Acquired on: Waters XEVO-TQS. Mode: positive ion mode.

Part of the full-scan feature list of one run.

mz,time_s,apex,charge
414.829,38,1.3e8,-
415.085,38,1.3e8,-
181.018,44,3.6e7,-
180.890,44,3.6e7,-
361.385,57,1.3e8,-
361.449,57,1.3e8,-
361.321,57,1.3e8,-
361.193,57,1.3e8,-
361.129,57,1.3e8,-
361.065,57,1.3e8,-
361.001,57,1.3e8,-
360.937,57,1.3e8,-
360.873,57,1.3e8,-
360.809,57,1.3e8,-
360.745,57,1.3e8,-
360.681,57,1.3e8,-
361.257,57,1.3e8,-
333.415,57,1.3e8,-
332.711,57,1.3e8,-
514.165,57,1.3e8,-
360.617,57,1.3e8,-
609.789,57,1.3e8,-
486.515,57,1.3e8,-
458.673,57,1.3e8,-
515.317,57,1.3e8,-
485.747,57,1.3e8,-
609.917,57,1.3e8,-
609.981,57,1.3e8,-
459.057,57,1.3e8,-
514.933,57,1.3e8,-
609.853,57,1.3e8,-
609.725,57,1.3e8,-
515.381,57,1.3e8,-
514.869,57,1.3e8,-
459.313,57,1.3e8,-
459.121,57,1.3e8,-
458.993,57,1.3e8,-
459.249,57,1.3e8,-
459.185,57,1.3e8,-
458.929,57,1.3e8,-
610.045,57,1.3e8,-
458.801,57,1.3e8,-
458.865,57,1.3e8,-
609.661,57,1.3e8,-
486.579,57,1.3e8,-
458.737,57,1.3e8,-
610.109,57,1.3e8,-
515.445,57,1.3e8,-
609.597,57,1.2e8,-
609.533,57,1.2e8,-
459.377,57,1.2e8,-
457.649,57,1.2e8,-
515.509,57,1.2e8,-
609.469,57,1.2e8,-
610.173,57,1.2e8,-
459.441,57,1.1e8,-
683.907,57,1.1e8,-
683.651,57,1.1e8,-
683.779,57,1.1e8,-
683.843,57,1.1e8,-
609.405,57,1.1e8,-
683.715,57,1.1e8,-
683.587,57,1.1e8,-
486.643,57,1.0e8,-
683.523,57,1.0e8,-
459.505,57,1.0e8,-
486.707,57,1.0e8,-
515.573,57,1.0e8,-
485.683,57,1.0e8,-
610.237,57,1.0e8,-
684.035,57,9.8e7,-
683.971,57,9.8e7,-
487.091,57,9.4e7,-
683.459,57,9.3e7,-
684.099,57,9.2e7,-
684.163,57,9.2e7,-
609.341,57,9.1e7,-
610.365,57,9.0e7,-
684.227,57,9.0e7,-
487.219,57,8.9e7,-
610.301,57,8.7e7,-
683.395,57,8.7e7,-
610.429,57,8.5e7,-
684.355,57,8.5e7,-
610.813,57,8.5e7,-
610.685,57,8.5e7,-
486.963,57,8.5e7,-
487.347,57,8.5e7,-
487.155,57,8.3e7,-
487.027,57,8.3e7,-
487.283,57,8.3e7,-
684.291,57,8.3e7,-
610.941,57,8.1e7,-
487.411,57,8.1e7,-
610.621,57,8.1e7,-
486.835,57,8.1e7,-
610.877,57,8.0e7,-
459.569,57,8.0e7,-
684.803,57,8.0e7,-
486.771,57,7.9e7,-
610.557,57,7.9e7,-
684.867,57,7.8e7,-
610.749,57,7.8e7,-
683.331,57,7.8e7,-
611.005,57,7.8e7,-
486.899,57,7.7e7,-
611.069,57,7.7e7,-
684.611,57,7.7e7,-
684.419,57,7.5e7,-
610.493,57,7.5e7,-
684.547,57,7.4e7,-
684.739,57,7.3e7,-
684.675,57,7.2e7,-
684.931,57,7.1e7,-
684.483,57,7.0e7,-
684.995,57,6.9e7,-
611.837,57,6.8e7,-
611.645,57,6.7e7,-
611.709,57,6.7e7,-
611.901,57,6.7e7,-
611.197,57,6.6e7,-
611.261,57,6.6e7,-
611.773,57,6.6e7,-
685.827,57,6.5e7,-
611.133,57,6.5e7,-
612.029,57,6.5e7,-
487.539,57,6.4e7,-
611.453,57,6.4e7,-
611.581,57,6.4e7,-
685.379,57,6.3e7,-
685.955,57,6.3e7,-
609.277,57,6.3e7,-
611.965,57,6.3e7,-
685.059,57,6.2e7,-
611.517,57,6.2e7,-
515.701,57,6.2e7,-
611.325,57,6.1e7,-
535.607,57,6.0e7,-
535.863,57,6.0e7,-
459.633,57,6.0e7,-
144.984,57,6.0e7,-
611.389,57,5.9e7,-
535.927,57,5.9e7,-
535.799,57,5.9e7,-
485.619,57,5.8e7,-
685.507,57,5.7e7,-
457.585,57,5.7e7,-
612.093,57,5.7e7,-
683.267,57,5.7e7,-
685.443,57,5.6e7,-
144.856,57,5.6e7,-
535.735,57,5.6e7,-
535.671,57,5.5e7,-
535.991,57,5.3e7,-
535.543,57,5.3e7,-
144.792,57,5.3e7,-
536.055,57,5.2e7,-
144.920,57,5.2e7,-
685.187,57,5.2e7,-
144.728,57,5.2e7,-
145.048,57,5.1e7,-
535.479,57,4.9e7,-
144.664,57,4.9e7,-
536.119,57,4.9e7,-
612.157,57,4.9e7,-
487.603,57,4.8e7,-
535.415,57,4.8e7,-
612.221,57,4.7e7,-
145.112,57,4.6e7,-
609.213,57,4.5e7,-
144.600,57,4.5e7,-
535.351,57,4.3e7,-
515.765,57,4.2e7,-
459.697,57,4.1e7,-
144.536,57,3.9e7,-
686.275,57,3.8e7,-
513.589,57,3.7e7,-
361.513,60,1.3e8,-
333.479,60,1.3e8,-
458.289,60,1.3e8,-
485.811,60,1.3e8,-
485.875,60,1.3e8,-
485.939,60,1.3e8,-
486.003,60,1.3e8,-
486.067,60,1.3e8,-
486.131,60,1.3e8,-
513.717,60,1.3e8,-
513.909,60,1.3e8,-
513.973,60,1.3e8,-
514.037,60,1.3e8,-
514.229,60,1.3e8,-
514.293,60,1.3e8,-
514.357,60,1.3e8,-
486.195,60,1.3e8,-
486.259,60,1.3e8,-
486.323,60,1.3e8,-
486.387,60,1.3e8,-
486.451,60,1.3e8,-
514.101,60,1.3e8,-
359.593,60,1.3e8,-
